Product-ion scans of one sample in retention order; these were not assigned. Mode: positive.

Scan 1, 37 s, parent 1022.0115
#Peak m/z | Relative intensity
995.9380 | 171
957.2324 | 93
946.0350 | 243
945.9883 | 214
944.9973 | 421
943.9888 | 999
943.8119 | 257
901.6966 | 64
893.3901 | 121
884.5773 | 214
790.5421 | 71
789.9658 | 200
786.6296 | 200
738.9687 | 221
718.9512 | 93
593.6666 | 93
526.7756 | 157
256.9763 | 214
100.9987 | 285

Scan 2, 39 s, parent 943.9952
#Peak m/z | Relative intensity
943.9918 | 999
928.8363 | 176
884.7498 | 227
850.6982 | 134
829.8241 | 327
808.9149 | 260
774.5242 | 285
771.6409 | 193
765.0864 | 42
760.9738 | 126
760.9299 | 327
725.6439 | 151
670.5463 | 235
665.6793 | 201
510.1731 | 42
107.9599 | 403

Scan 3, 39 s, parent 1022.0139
#Peak m/z | Relative intensity
947.5526 | 65
946.0154 | 130
945.9664 | 95
945.0422 | 201
944.9662 | 284
944.8098 | 53
944.1797 | 189
944.1307 | 171
943.9863 | 999
935.8071 | 83
897.0475 | 171
819.6210 | 112
784.6442 | 207
698.7094 | 89
679.7260 | 160
639.9479 | 89
618.3511 | 183
605.8091 | 130
604.9080 | 142
521.8403 | 183
396.7758 | 307
226.9466 | 171

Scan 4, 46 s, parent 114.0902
#Peak m/z | Relative intensity
114.1788 | 155
114.0916 | 999

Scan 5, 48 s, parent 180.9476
#Peak m/z | Relative intensity
163.1494 | 456
148.0775 | 369
141.9348 | 330
134.9563 | 437
128.9344 | 398
113.9557 | 359
102.0014 | 223
100.9970 | 999
97.9679 | 456

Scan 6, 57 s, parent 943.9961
#Peak m/z | Relative intensity
943.9908 | 999
940.5321 | 166
924.1230 | 161
921.9943 | 129
821.9877 | 140
816.0294 | 134
805.9796 | 97
792.8504 | 161
752.9951 | 134
712.9021 | 183
627.7211 | 193
616.7239 | 161
574.3364 | 134
559.7527 | 150
517.7834 | 193
480.4987 | 354
480.4681 | 172
474.9216 | 172
472.7552 | 188
442.4817 | 220
360.3297 | 188

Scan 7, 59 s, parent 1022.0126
#Peak m/z | Relative intensity
1001.9128 | 152
960.4007 | 272
950.6119 | 168
945.0120 | 639
943.9855 | 999
918.0815 | 192
915.3456 | 184
891.6542 | 120
729.7833 | 240
714.7256 | 200
650.7123 | 208
647.4821 | 232
617.6877 | 360
617.1981 | 480
598.7212 | 144
501.8830 | 304
480.8737 | 328

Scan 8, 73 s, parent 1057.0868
#Peak m/z | Relative intensity
1032.9471 | 85
984.1146 | 229
972.6902 | 131
946.0028 | 209
945.8559 | 111
945.2867 | 150
944.9853 | 209
944.7972 | 52
944.7441 | 98
944.1549 | 209
943.9938 | 999
943.8797 | 144
943.8124 | 209
876.4509 | 46
870.6916 | 196
863.0556 | 33
861.8690 | 104
828.1676 | 150
810.9708 | 268
764.6512 | 215
762.8745 | 150
702.9351 | 287
695.4405 | 196
692.7347 | 255
542.8074 | 124
459.8311 | 163
411.9482 | 196
136.8496 | 33
124.0500 | 33

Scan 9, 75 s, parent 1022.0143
#Peak m/z | Relative intensity
1006.9679 | 223
1001.9466 | 276
977.9117 | 255
945.4888 | 128
944.9796 | 202
944.0154 | 999
943.9742 | 531
867.8690 | 287
861.4426 | 298
826.6733 | 521
817.5992 | 308
808.6147 | 159
790.0056 | 234
737.8713 | 425
707.9150 | 457
599.7250 | 159
545.0914 | 191
528.0468 | 383
490.8195 | 330
454.9189 | 457
436.7974 | 383
265.9232 | 106

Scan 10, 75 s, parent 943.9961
#Peak m/z | Relative intensity
943.9986 | 999
922.9854 | 121
903.0006 | 212
835.9241 | 144
835.5962 | 166
789.9943 | 144
787.6464 | 272
778.7062 | 159
681.5536 | 265
678.0507 | 325
622.7141 | 129
602.7753 | 227
598.1565 | 325
585.8027 | 242
542.2557 | 257
541.4866 | 182
433.4924 | 386

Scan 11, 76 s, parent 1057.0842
#Peak m/z | Relative intensity
1040.0023 | 296
995.1599 | 81
975.9769 | 237
948.3428 | 96
947.0438 | 400
944.9913 | 355
944.9384 | 200
944.6075 | 200
943.9918 | 962
943.5923 | 163
930.6506 | 207
898.5859 | 200
835.9241 | 215
829.1072 | 311
790.1174 | 266
786.2560 | 281
708.6777 | 281
703.0723 | 340
573.6399 | 141
540.7551 | 274
526.2325 | 303
154.0808 | 303
136.0714 | 999

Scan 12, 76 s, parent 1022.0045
#Peak m/z | Relative intensity
946.0396 | 279
945.0480 | 681
944.9739 | 195
944.6871 | 97
944.0641 | 214
943.9886 | 999
935.8068 | 182
913.5521 | 169
893.4918 | 195
848.5339 | 156
754.5303 | 182
743.0544 | 175
735.3376 | 97
717.6981 | 136
704.2497 | 201
674.6550 | 91
672.2841 | 58
626.7787 | 156
474.0412 | 149
134.9955 | 285
107.9660 | 195
101.0040 | 344

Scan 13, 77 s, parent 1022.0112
#Peak m/z | Relative intensity
1005.9639 | 168
952.1838 | 87
947.1113 | 67
945.9355 | 188
945.3724 | 101
944.9897 | 268
944.9441 | 295
944.0534 | 275
943.9863 | 999
880.8287 | 208
862.3395 | 34
839.6459 | 188
824.4944 | 154
794.7343 | 154
773.6324 | 174
633.6392 | 154
609.1890 | 241
578.8144 | 362
550.1404 | 221
526.5156 | 194
462.6953 | 168
136.1125 | 148

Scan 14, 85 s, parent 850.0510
#Peak m/z | Relative intensity
813.4500 | 200
811.0901 | 110
810.0531 | 170
809.0118 | 240
808.7563 | 130
808.0310 | 180
807.9902 | 999
807.6925 | 290
720.6981 | 240
688.7122 | 170
677.4965 | 360
675.9845 | 210
675.1412 | 250
657.4268 | 270
655.9884 | 260
647.8825 | 50
626.6891 | 240
612.9680 | 260
604.9619 | 360
543.9351 | 130
531.1891 | 400
501.3438 | 280
492.8722 | 260
488.7933 | 549
471.5096 | 120
455.1610 | 220
452.0072 | 290
451.9480 | 410
442.7747 | 330
323.7668 | 300
296.1772 | 190
267.0085 | 250
191.0295 | 300

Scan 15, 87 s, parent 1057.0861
#Peak m/z | Relative intensity
1039.9507 | 97
995.9573 | 166
976.5674 | 112
952.1037 | 122
947.0497 | 73
946.1066 | 175
946.0283 | 146
945.9720 | 180
945.0132 | 341
944.9554 | 210
943.9875 | 999
943.6104 | 112
942.6263 | 132
924.1828 | 73
890.1747 | 156
819.7003 | 190
779.0171 | 136
771.8561 | 141
764.9098 | 117
714.1989 | 132
702.0908 | 93
687.6989 | 132
668.6968 | 171
637.9149 | 151
628.7284 | 175
562.6285 | 136
559.7382 | 102
503.1144 | 156
332.0599 | 107
218.0578 | 102
175.0274 | 239
144.9790 | 210
138.0513 | 190
136.0737 | 590
132.9084 | 141
120.9811 | 127

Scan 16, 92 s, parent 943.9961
#Peak m/z | Relative intensity
943.9916 | 999
942.3884 | 271
922.0062 | 271
853.4230 | 42
817.6903 | 271
794.6671 | 203
760.6498 | 212
686.9426 | 212
676.0569 | 169
657.6768 | 220
641.8071 | 229
632.1771 | 288
616.6842 | 364
613.5693 | 186
612.7264 | 296
555.9493 | 271
549.9024 | 313
492.7971 | 296
442.4732 | 356
432.9042 | 271
400.9337 | 356
395.4724 | 220
320.9579 | 203
170.9853 | 169
107.9681 | 457

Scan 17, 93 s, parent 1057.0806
#Peak m/z | Relative intensity
1019.8878 | 123
950.6368 | 102
949.7227 | 107
947.3994 | 155
946.8419 | 96
945.9857 | 128
944.9999 | 673
944.8544 | 107
944.8096 | 53
944.3937 | 150
944.1796 | 69
944.1123 | 155
943.9813 | 999
923.2396 | 187
872.5546 | 208
870.0223 | 53
864.8109 | 48
830.0018 | 187
802.5587 | 75
760.7157 | 160
725.6331 | 134
627.6910 | 134
543.9489 | 128
469.8427 | 166
136.0718 | 951
90.0376 | 128
65.9310 | 69

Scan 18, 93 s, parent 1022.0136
#Peak m/z | Relative intensity
1005.9388 | 156
997.9122 | 321
964.6681 | 220
949.2014 | 156
945.0605 | 403
945.0089 | 293
944.9687 | 449
944.0043 | 999
926.5022 | 257
901.7691 | 367
895.0157 | 46
843.6246 | 321
783.1450 | 302
771.9394 | 302
753.9674 | 330
737.6929 | 247
662.7399 | 293
597.1639 | 174
584.2911 | 257
555.0018 | 385
538.3464 | 367
524.9093 | 321
330.9258 | 238
251.0193 | 284
165.9913 | 110

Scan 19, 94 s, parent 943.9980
#Peak m/z | Relative intensity
944.0085 | 999
943.9893 | 842
939.3115 | 304
928.2662 | 165
928.0782 | 278
902.0143 | 174
901.1716 | 261
896.8032 | 304
896.0046 | 269
844.1104 | 235
792.9624 | 478
786.0164 | 252
754.6891 | 200
738.7963 | 278
733.6656 | 182
720.6287 | 252
673.7250 | 269
651.6675 | 200
648.7441 | 261
642.9523 | 122
642.7000 | 408
572.8442 | 235
571.2542 | 130
555.7946 | 269
551.8179 | 295
463.8393 | 460
424.7065 | 443
411.3184 | 43
375.3581 | 521
332.9748 | 174
217.0685 | 426

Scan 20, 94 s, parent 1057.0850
#Peak m/z | Relative intensity
1023.6162 | 46
1015.9634 | 134
995.9893 | 180
977.8934 | 124
952.8783 | 134
949.4897 | 55
948.9011 | 60
946.4623 | 124
945.9725 | 180
945.7889 | 120
944.9566 | 129
944.1736 | 87
944.1002 | 184
943.9988 | 999
943.5438 | 189
940.8799 | 175
844.0699 | 272
843.5438 | 147
817.2408 | 180
723.3777 | 23
693.6520 | 110
690.9026 | 138
669.1657 | 184
651.5964 | 147
640.7386 | 157
580.0891 | 143
556.8697 | 170
430.4933 | 203
404.1404 | 235
343.2183 | 161
340.8367 | 138
136.0737 | 414

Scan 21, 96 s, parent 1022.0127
#Peak m/z | Relative intensity
1017.9122 | 270
952.3441 | 120
945.9973 | 225
945.0119 | 135
944.9691 | 143
944.0656 | 240
944.0072 | 999
922.0005 | 248
903.0131 | 98
839.1447 | 308
790.1346 | 210
781.6366 | 158
743.5378 | 278
683.7382 | 240
664.9043 | 38
643.6845 | 248
642.7910 | 233
621.6818 | 315
599.6669 | 203
413.2422 | 188
327.9851 | 68
270.9716 | 285

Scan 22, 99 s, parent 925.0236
#Peak m/z | Relative intensity
923.0071 | 339
922.6231 | 36
922.1530 | 52
922.0111 | 999
921.8555 | 25
844.1915 | 25
824.5177 | 26
790.9930 | 53
789.9872 | 109
721.5322 | 25
707.0736 | 27
677.9799 | 119
675.9752 | 27
565.9671 | 66
543.9492 | 24
478.1935 | 31
453.9497 | 46
433.9322 | 57
411.9808 | 33
411.9243 | 42
376.9641 | 28
348.9677 | 37
341.9405 | 43
321.9183 | 41
319.9229 | 28
259.9301 | 31
258.9629 | 42
256.9735 | 25
254.9736 | 24
250.9048 | 30
248.9919 | 46
247.9291 | 58
245.8306 | 30
227.9335 | 31
217.9140 | 28
162.8319 | 29

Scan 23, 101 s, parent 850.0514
#Peak m/z | Relative intensity
838.4982 | 226
813.2280 | 284
810.0129 | 95
809.1124 | 321
808.9988 | 219
808.0045 | 999
709.8702 | 226
702.6604 | 197
682.3591 | 314
675.9530 | 204
663.6314 | 197
640.7382 | 211
584.7576 | 292
577.7228 | 292
564.9821 | 146
533.0621 | 168
521.0082 | 219
503.8870 | 357
480.2801 | 117
474.9168 | 284
454.9654 | 87
119.9783 | 328

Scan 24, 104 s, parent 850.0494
#Peak m/z | Relative intensity
823.6086 | 373
816.9332 | 121
814.4944 | 110
811.0217 | 406
809.9960 | 241
808.1580 | 450
807.9914 | 999
800.8733 | 417
713.7628 | 318
678.7505 | 329
666.5420 | 241
653.0143 | 296
641.2220 | 132
637.4073 | 88
637.1360 | 439
636.9702 | 450
523.9519 | 329
508.7734 | 340
462.0104 | 296
450.8609 | 110
405.8546 | 362
343.1886 | 143
279.9199 | 55
221.9429 | 307
135.8850 | 55

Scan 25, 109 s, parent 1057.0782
#Peak m/z | Relative intensity
1021.9799 | 170
954.5991 | 147
945.8376 | 66
945.2133 | 71
944.9973 | 232
944.2834 | 33
944.0017 | 999
941.1361 | 246
940.3974 | 71
903.5390 | 137
888.0088 | 114
884.5601 | 128
871.9783 | 175
870.3627 | 170
848.6963 | 161
839.6171 | 99
798.1045 | 52
137.0826 | 218
136.0698 | 753
132.9061 | 166

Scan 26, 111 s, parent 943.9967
#Peak m/z | Relative intensity
943.9829 | 999
940.1226 | 296
903.6646 | 276
901.9601 | 289
841.7244 | 151
771.6682 | 151
765.7964 | 171
760.6002 | 217
743.6676 | 164
663.7341 | 309
660.6866 | 177
558.7968 | 151
558.7404 | 125
545.9467 | 230
542.7100 | 243
507.9208 | 92
491.7856 | 223
451.4782 | 302
449.7839 | 177
414.0070 | 223
297.8339 | 191

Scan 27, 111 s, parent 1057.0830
#Peak m/z | Relative intensity
1037.8851 | 139
1011.0457 | 50
958.3724 | 55
947.5277 | 55
946.0211 | 104
945.7334 | 55
945.6599 | 119
944.9657 | 189
943.9846 | 999
935.5632 | 114
934.8226 | 75
863.6170 | 139
816.2849 | 75
809.9678 | 60
809.2769 | 114
807.9015 | 65
807.8449 | 75
759.6892 | 159
753.6556 | 109
752.2083 | 253
750.2825 | 268
669.7010 | 239
661.4030 | 25
542.7147 | 85
506.2445 | 179
489.7000 | 199
472.9368 | 65
362.9298 | 164
206.7857 | 55
139.0447 | 189
136.0723 | 437

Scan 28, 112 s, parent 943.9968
#Peak m/z | Relative intensity
929.5335 | 178
882.1995 | 321
845.7993 | 285
808.4899 | 446
695.1097 | 321
688.6126 | 267
679.6738 | 375
678.0298 | 482
653.7622 | 678
640.7181 | 392
636.8496 | 606
624.7869 | 946
597.7767 | 642
581.7581 | 803
580.8847 | 571
570.7687 | 482
530.7394 | 339
519.7596 | 161
488.7446 | 428
480.5071 | 678
444.8585 | 161
327.8263 | 375
322.1999 | 214
296.9861 | 981
242.9150 | 161
204.2519 | 89
173.9993 | 588
154.0956 | 821
108.9693 | 999
108.9216 | 89

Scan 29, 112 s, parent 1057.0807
#Peak m/z | Relative intensity
1039.9508 | 90
1006.7023 | 86
961.9865 | 160
946.1005 | 39
945.9720 | 148
945.0121 | 320
944.9975 | 379
944.9547 | 144
943.9938 | 999
934.6501 | 125
858.5588 | 66
818.8856 | 129
775.6099 | 121
758.6965 | 144
716.5999 | 121
657.2070 | 160
654.6531 | 199
504.8660 | 51
259.0610 | 156
252.7820 | 137
137.1664 | 105
136.0871 | 226
136.0729 | 671
82.9111 | 191

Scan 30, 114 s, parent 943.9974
#Peak m/z | Relative intensity
943.9880 | 999
937.2869 | 235
931.9231 | 32
922.0059 | 229
899.0871 | 235
867.1418 | 267
862.5703 | 127
835.2222 | 165
771.6848 | 121
754.6724 | 178
708.8517 | 178
674.8359 | 165
660.0268 | 172
653.6961 | 70
621.8948 | 165
555.7568 | 242
491.2031 | 216
489.4886 | 261
460.4886 | 312
451.4867 | 210
358.9065 | 76
222.1357 | 369
156.9776 | 280

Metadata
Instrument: maXis
Preparation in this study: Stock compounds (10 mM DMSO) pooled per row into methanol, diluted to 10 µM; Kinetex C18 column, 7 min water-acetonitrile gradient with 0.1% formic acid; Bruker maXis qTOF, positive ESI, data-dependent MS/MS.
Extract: methanol
Dose: 10 µM
Run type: standard
Title: NIH Pharmacologically Active Library
